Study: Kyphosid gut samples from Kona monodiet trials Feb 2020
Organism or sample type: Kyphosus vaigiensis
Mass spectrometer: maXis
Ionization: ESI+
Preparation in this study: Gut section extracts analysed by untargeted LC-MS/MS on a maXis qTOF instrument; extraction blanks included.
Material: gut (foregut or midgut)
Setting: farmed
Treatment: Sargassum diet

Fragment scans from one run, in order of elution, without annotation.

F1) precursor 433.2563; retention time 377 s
433.2556	1000
144.0969	185
399.3216	87
147.1105	70
159.1127	61
431.2438	49
145.0976	44
100.1029	41
135.1091	40
355.2618	40
143.0831	39
187.1457	37
391.2793	35
293.1397	33
309.1272	33

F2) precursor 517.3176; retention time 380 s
401.3409	1000
457.2329	890
184.0696	651
104.0991	452
399.3253	330
402.3442	291
146.9758	193
458.2387	188
311.2585	183
201.1608	161
215.1765	129
417.3367	128
400.3297	105
383.3293	94
135.1104	92
163.1435	90
291.2308	89
243.2101	86
175.1439	78
161.1276	77
203.1755	77
109.0938	76
147.1108	69
149.1263	68
121.0945	67
86.0870	66
189.1597	59
159.1122	59

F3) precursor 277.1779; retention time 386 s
137.0535	1000
81.0599	136
109.0573	131
105.0618	118
133.0946	99
91.0460	92
145.0955	79
79.0451	71
147.1105	70
131.0793	67
119.0781	60
173.1282	54
157.0951	53
159.1117	52
175.1086	52
107.0780	45
111.0360	45
93.0598	43
138.0580	38
143.0807	38
161.0914	36
135.0732	35
149.0902	33
95.0775	29
151.0713	29
121.0957	28
163.1061	24
92.0497	24

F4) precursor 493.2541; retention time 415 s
184.0694	1000
194.9991	812
299.2569	779
493.2530	651
176.9881	389
104.0991	203
300.2609	175
269.0379	147
401.2067	141
475.2438	76
419.2167	63
313.2696	58
124.9929	54
86.0870	53
339.2489	37
258.1090	31
478.3313	28
185.0729	26
402.2103	24
301.2622	24
109.0921	22
196.0056	20

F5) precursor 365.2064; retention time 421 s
365.2058	1000
155.0047	401
98.9766	327
131.0781	191
146.0895	182
253.0794	172
145.0950	161
172.0423	159
347.1990	145
105.0614	139
216.1728	127
129.0636	115
171.1150	111
121.0925	109
347.2577	106
175.1314	104
143.0792	102
134.0891	98
122.0892	95
81.0600	85
117.0627	85
135.1103	82
161.1270	81
350.2444	80
288.1938	79
133.0954	75
148.1086	75
147.0787	73

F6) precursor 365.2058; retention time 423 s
365.2046	1000
172.0429	160
98.9754	143
155.0049	134
347.1984	113
347.2558	92
105.0632	66
116.9858	66
106.0411	55
253.0787	55
134.0898	54
95.0774	48
348.2037	48
214.9806	45
225.0831	41
79.0447	39
363.2501	38
117.9928	37

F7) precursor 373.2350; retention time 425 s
371.2756	1000
370.2725	538
373.2338	236
105.0617	88
146.0902	84
159.1132	77
122.0919	70
133.0818	63
175.1297	63
129.0634	57
109.0933	52
93.0618	51
371.2257	51

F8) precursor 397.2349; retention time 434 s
285.2409	1000
397.2344	687
112.9923	612
169.0211	612
286.2429	201
187.0333	110
245.1134	77
211.2032	74
81.0586	71
95.0761	61
135.1086	46

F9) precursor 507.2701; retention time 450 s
194.9992	1000
313.2728	874
507.2690	871
176.9879	501
104.0986	325
184.0694	307
415.2220	218
314.2759	182
269.0379	151
433.2333	98
489.2589	93
124.9931	86
86.0862	56
416.2261	50
181.0235	41
353.2668	38
196.0026	37
240.0980	36
315.2757	32
109.0948	27
166.0582	26
239.2372	24
95.0768	22
115.0300	21
99.1085	21

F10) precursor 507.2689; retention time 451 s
194.9991	1000
313.2729	800
507.2696	752
176.9878	552
104.0990	546
184.0696	504
314.2758	211
124.9933	169
269.0374	164
415.2208	152
433.2317	66
86.0871	65
489.2574	55
181.0198	44
353.2698	42
177.9919	31
239.2346	28
197.0018	28
85.0915	27
196.0014	25
95.0763	25
275.2599	23
490.2634	23
416.2240	21
434.2391	21

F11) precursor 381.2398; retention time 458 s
112.9924	1000
169.0220	642
381.2395	130
119.0788	89
134.0889	54
145.0943	44
161.1279	42
185.1301	37
287.2390	35
135.1093	34
91.0447	34
170.0242	34
105.0622	32
122.0902	31
121.0929	27
142.0721	24
302.2092	24
133.0977	24
147.1128	23
157.0939	23
151.0091	22

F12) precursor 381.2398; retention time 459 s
112.9926	1000
169.0214	759
381.2384	245
119.0783	124
131.0787	117
107.0775	112
157.0972	104
105.0614	104
287.2344	101
147.1117	90
134.0920	89
269.2227	81
171.1127	81
79.0450	81
203.1755	80
135.1136	78
133.0949	76
91.0448	73
159.1109	70
161.1280	69
93.0609	65
117.0627	64
145.0943	57
143.0791	54
121.0945	50
155.0839	47
109.0935	47
189.1577	45

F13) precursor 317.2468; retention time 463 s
131.0791	1000
105.0620	704
145.0948	634
117.0622	512
119.0784	511
133.0945	414
129.0629	378
91.0458	348
157.0968	298
141.0634	279
159.1111	248
81.0605	242
169.0971	242
173.1284	233
93.0616	219
183.1135	202
95.0769	191
155.0803	173
201.1230	173
175.1428	171
243.2093	146
107.0774	145
146.0981	142
161.0905	137
120.0827	121
132.0809	120
143.0796	119
147.1119	117

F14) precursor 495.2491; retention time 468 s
495.2480	1000
184.0694	297
134.9765	239
493.2310	149
209.0154	122
401.2664	117
383.2551	90
361.2741	86
112.9919	73
155.0058	72
461.1990	69
463.2211	50
104.0999	49
477.2338	49
339.2857	46
171.1121	44
105.0617	43
169.0215	42
156.9575	42
402.2720	39
135.1107	34
121.0944	33
133.0947	32
119.0781	30
81.0607	30
95.0760	28
91.0452	27
313.2767	27

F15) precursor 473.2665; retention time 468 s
112.9929	1000
471.2483	721
169.0214	547
203.1751	209
133.0946	192
269.2235	189
361.2725	179
119.0791	178
337.2738	160
91.0458	157
171.1128	149
105.0618	145
209.0165	141
145.0944	139
147.1107	139
287.2352	137
161.1276	135
187.0326	127
131.0778	118
134.9760	113
157.0958	111
95.0772	102
98.9762	95
362.2780	78
109.0937	77
143.0804	76
377.2661	74
159.1106	71

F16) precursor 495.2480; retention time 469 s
495.2485	1000
493.2314	703
184.0692	569
461.2039	484
156.9581	379
401.2657	181
134.9755	155
462.2089	141
104.0983	139
112.9920	132
209.0126	131
176.9875	125
93.0610	82
383.2569	74
169.0226	65
361.2713	64
427.2857	56
124.9305	52
129.0504	51
428.2846	46
492.2936	45
145.0972	40
212.9889	37
384.2572	37
227.1795	37
477.2357	36
213.1586	36
131.0811	34

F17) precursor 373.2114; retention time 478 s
373.2110	1000
106.0424	64
95.0760	36

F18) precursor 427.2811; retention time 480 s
315.1208	1000
167.1007	847
301.1394	546
189.0131	449
327.2878	222
316.1300	201
373.2139	159
237.1132	158
155.0044	149
171.0035	145
109.0962	126
168.1031	117
184.0700	117
425.2178	105

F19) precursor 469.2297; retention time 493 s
469.2303	1000
156.9586	951
124.9302	368
437.2032	303
212.9886	136
123.0750	51
174.9698	50
301.2162	49
230.9945	43
337.2719	42

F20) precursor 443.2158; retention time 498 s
313.2734	1000
375.2279	379
134.9760	374
209.0142	230
353.2688	119
376.2316	116
95.0769	77
441.3345	51
429.2366	45
415.2216	39

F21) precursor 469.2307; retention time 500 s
469.2303	1000
437.2033	691
156.9589	508
438.2092	137
124.9313	84
212.9870	82
301.2125	27
174.9697	19
191.0038	17

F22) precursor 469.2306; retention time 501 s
469.2305	1000
437.2040	808
156.9588	516
438.2097	149
124.9304	113
212.9873	80
301.2109	38
439.2118	35
174.9698	23
230.9963	22

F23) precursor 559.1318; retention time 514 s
559.1312	1000
486.4299	96
123.1164	60
225.0412	49
184.8831	43
557.3474	42

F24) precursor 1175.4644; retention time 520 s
589.2444	1000
587.2295	949
590.2477	375
588.2319	365
591.2499	63

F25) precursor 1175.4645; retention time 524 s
587.2291	1000
589.2434	960
588.2321	389
590.2473	336
591.2504	81

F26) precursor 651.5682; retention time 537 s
115.0790	1000
405.3469	534
651.5706	466
423.3570	421
406.3439	273
291.2685	176
116.0648	173
159.0689	121
343.2914	109
387.3369	100
441.3710	93
583.3049	71
198.9687	64
347.0907	62
424.3616	59
377.3142	53
483.2464	51

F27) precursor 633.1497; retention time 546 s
633.1481	1000
223.0597	38
329.2425	36
356.0739	29
357.0605	28
467.2517	27
145.0435	26
264.2687	26
495.2403	22
301.0568	20

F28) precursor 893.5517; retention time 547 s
539.2425	1000
540.2454	402
893.5552	351
615.2584	204
616.2666	109
184.0679	90
541.2510	63
617.2757	45
614.2516	43
583.2347	30
538.2322	28
542.2299	27
584.2375	27

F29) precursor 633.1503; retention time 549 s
633.1514	1000
495.2445	51
346.7898	43
184.8840	36

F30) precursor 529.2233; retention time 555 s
529.2236	1000
456.2304	131
457.2347	89
458.2432	71
184.8848	65
459.2482	42
442.2112	41
501.2267	38
441.2094	34
485.2297	26
341.3085	24
444.2213	23
443.2252	23
502.2254	18
455.2280	17
503.2472	14
158.9566	13

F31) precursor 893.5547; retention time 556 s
539.2425	1000
540.2471	404
893.5518	275
615.2560	217
541.2445	87
616.2635	78
583.2328	33
617.2532	26
184.0687	25
614.2487	25
539.3820	23

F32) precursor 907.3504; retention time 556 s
907.3495	1000
184.0686	18
342.7722	15
515.1962	11
594.2744	9

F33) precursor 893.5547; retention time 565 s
539.2430	1000
540.2450	379
893.5527	306
615.2599	212
616.2616	90
541.2484	86
184.0682	52
614.2512	45
583.2272	29
617.2614	25
344.7643	23
538.2587	21
342.7712	20

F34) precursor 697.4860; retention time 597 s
697.4869	1000
190.8981	395
285.2403	115
284.8112	113
264.2651	106
226.9464	98
216.9215	93
158.9591	74
469.2693	62
184.8844	56
208.9039	56

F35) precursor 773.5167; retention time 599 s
773.5163	1000
469.2765	172
545.3074	58
470.2817	41
285.2407	21
546.3127	18
447.2953	16
286.2408	8
211.2015	7
471.2940	7
200.9491	7
284.8145	6
216.9168	6
352.8010	6
313.2786	5
361.2747	5

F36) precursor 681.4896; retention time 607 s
681.4908	1000
216.9178	53
679.4871	50
284.8129	48
158.9585	43
342.7746	40
184.8864	29
423.3634	23
243.0815	22
406.3363	22
679.6046	21
226.9488	21
352.8001	21
115.0789	21
407.3517	19
405.3505	18

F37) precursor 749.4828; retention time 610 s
681.4899	1000
682.4921	442
683.4942	130
709.3897	38
352.8014	27
347.0897	24
284.8116	23
216.9174	21
342.7786	21
90.9679	21

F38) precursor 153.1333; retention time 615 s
153.1332	1000
96.0717	145
111.0842	107
125.0989	82
109.0683	36

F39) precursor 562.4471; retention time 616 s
562.4418	1000
158.9588	567
90.9684	313
226.9498	192
559.5129	133
200.9509	119
184.8851	112
320.2219	98
560.5209	66
284.8132	59
190.8952	46
134.9960	45
185.8840	45
321.2250	45

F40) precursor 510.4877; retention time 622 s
264.2662	1000
265.2699	202
282.2764	184
252.2669	115
184.8849	83
283.2797	66
299.2548	62
134.9952	54
283.2620	50
175.0308	47
80.9402	46

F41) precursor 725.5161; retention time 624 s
725.5156	1000
226.9488	340
483.2914	269
216.9186	142
90.9678	132
218.9198	91
484.2967	90
158.9594	81
352.8026	74
200.9508	62
284.8127	61
685.4380	61
723.5276	55
686.4303	46
184.8833	42

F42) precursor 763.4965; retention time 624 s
695.5038	1000
696.5095	520
226.9478	392
158.9598	143
697.5148	109
761.6080	72
352.8042	72
90.9665	60
362.9223	52
760.6169	46
80.9358	45
190.8982	38
701.2276	38
216.9209	37
336.9283	31
258.8861	30

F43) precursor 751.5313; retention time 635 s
751.5333	1000
226.9501	151
216.9205	135
158.9593	91
495.2955	67
523.3291	45
497.3038	44
90.9680	39
80.9390	37
218.9170	37
469.2995	33
347.0927	30
749.4105	30

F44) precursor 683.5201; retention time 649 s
683.5219	1000
681.5172	58
226.9478	51
158.9579	51
216.9186	28
343.2183	27
219.0985	24
223.0953	21
209.0762	20
219.0579	20
123.0340	19

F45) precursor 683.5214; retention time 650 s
683.5222	1000
681.5048	136
181.0785	52
226.9464	48
216.9183	47
341.3059	28
137.0501	27

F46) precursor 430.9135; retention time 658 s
90.9681	1000
158.9590	978
226.9485	457
184.8876	83
162.0453	59
429.3209	44
159.9614	32

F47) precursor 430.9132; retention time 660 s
158.9589	1000
90.9677	776
226.9488	410
184.8825	43
228.9574	34
429.3085	33
361.1123	31

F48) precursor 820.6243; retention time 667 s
820.6257	1000
226.9473	208
216.9196	96
158.9602	91
90.9684	41
362.9251	30
175.0300	28
430.9066	19
341.0118	19
218.9170	18

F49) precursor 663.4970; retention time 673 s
226.9490	1000
158.9600	702
90.9672	178
663.4892	176
200.9488	72
320.8615	50
351.2292	46
227.9556	41
362.9254	41
294.9386	38

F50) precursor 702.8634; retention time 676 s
226.9483	1000
158.9589	239
362.9250	132
90.9681	85
430.9145	54
294.9376	49
227.9523	30
497.2671	24

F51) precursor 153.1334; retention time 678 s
153.1332	1000
125.1006	113
96.0720	111
111.0863	52
98.0742	47
126.1040	26
